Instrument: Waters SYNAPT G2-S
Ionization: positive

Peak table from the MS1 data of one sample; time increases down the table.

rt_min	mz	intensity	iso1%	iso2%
10.64	108.949	2.6e2	-	-
10.64	192.138	2.2e2	-	-
10.64	414.210	2.2e2	-	-
10.64	162.127	1.7e2	-	-
10.64	182.078	1.7e2	-	-
10.69	382.315	7.7e2	-	-
10.69	409.271	6.9e2	-	-
10.69	347.129	5.2e2	-	-
10.69	292.073	5.1e2	-	-
10.69	297.237	4.7e2	-	-
10.69	194.129	4.4e2	-	-
10.69	353.208	3.6e2	-	-
10.69	165.102	3.1e2	-	-
10.69	164.127	3.1e2	-	-
10.69	203.128	3.1e2	-	-
10.69	287.147	3.0e2	-	-
10.69	289.152	2.9e2	-	-
10.69	565.234	2.9e2	-	-
10.69	214.113	2.6e2	-	-
10.69	166.133	2.4e2	-	-
10.69	368.424	2.4e2	-	-
10.69	291.157	1.7e2	-	-
10.77	318.124	3.4e2	-	-
10.77	396.869	3.4e2	-	-
10.77	173.108	2.5e2	-	-
10.77	208.144	2.4e2	-	-
10.77	126.078	2.0e2	-	-
10.77	672.765	1.8e2	-	-
10.83	185.115	8.4e2	-	-
10.83	193.107	2.4e2	-	-
10.83	640.815	2.1e2	-	-
10.83	126.067	2.1e2	-	-
10.83	168.138	1.9e2	-	-
10.83	708.810	1.8e2	-	-
10.83	110.060	1.7e2	-	-
10.91	441.298	2.1e3	-	-
10.91	123.092	1.7e3	-	-
10.91	802.794	5.2e2	-	-
10.91	178.134	4.5e2	-	-
10.91	166.109	3.9e2	-	-
10.91	350.259	3.6e2	-	-
10.91	377.179	3.4e2	-	-
10.91	656.794	3.3e2	-	-
10.91	192.124	3.0e2	-	-
10.91	447.890	2.3e2	-	-
10.97	457.270	2.7e3	-	-
10.97	230.248	8.1e2	-	-
10.97	139.123	6.8e2	-	-
10.97	164.118	6.6e2	-	-
10.97	178.121	5.1e2	-	-
10.97	337.236	2.8e2	-	-
10.97	183.062	1.8e2	-	-
11.02	441.295	1.3e3	-	-
11.02	421.146	7.3e2	-	-
11.02	376.216	5.6e2	-	-
11.02	163.123	4.3e2	-	-
11.02	532.847	2.3e2	-	-
11.02	181.115	2.1e2	-	-
11.02	562.796	2.1e2	-	-
11.10	273.094	2.0e3	-	-
11.10	504.844	3.2e2	-	-
11.10	377.209	3.1e2	-	-
11.10	448.886	2.7e2	-	-
11.10	191.118	2.6e2	-	-
11.10	395.877	2.6e2	-	-
11.16	271.151	7.7e2	-	-
11.16	582.860	7.1e2	-	-
11.16	152.118	6.9e2	-	-
11.16	331.209	6.1e2	-	-
11.16	218.110	5.7e2	-	-
11.16	350.266	4.2e2	-	-
11.16	304.300	3.2e2	-	-
11.16	257.099	3.0e2	-	-
11.16	180.066	2.5e2	-	-
11.16	373.221	2.4e2	-	-
11.16	166.133	2.2e2	-	-
11.16	609.252	1.8e2	-	-
11.24	125.107	2.0e3	-	-
11.24	608.944	4.8e2	-	-
11.24	151.086	4.2e2	-	-
11.24	147.091	4.0e2	-	-
11.24	114.092	3.3e2	-	-
11.24	593.218	3.2e2	-	-
11.24	165.048	2.7e2	-	-
11.24	164.081	2.4e2	-	-
11.24	172.112	2.3e2	-	-
11.24	255.978	2.2e2	-	-
11.24	329.233	1.8e2	-	-
11.29	289.067	7.0e2	-	-
11.29	426.822	3.3e2	-	-
11.29	471.284	2.9e2	-	-
11.29	153.139	2.9e2	-	-
11.29	156.080	2.9e2	-	-
11.29	650.853	2.8e2	-	-
11.29	126.086	2.5e2	-	-
11.29	698.760	2.5e2	-	-
11.29	191.028	2.2e2	-	-
11.29	756.724	2.2e2	-	-
11.29	126.104	2.2e2	-	-
11.29	241.105	2.2e2	-	-
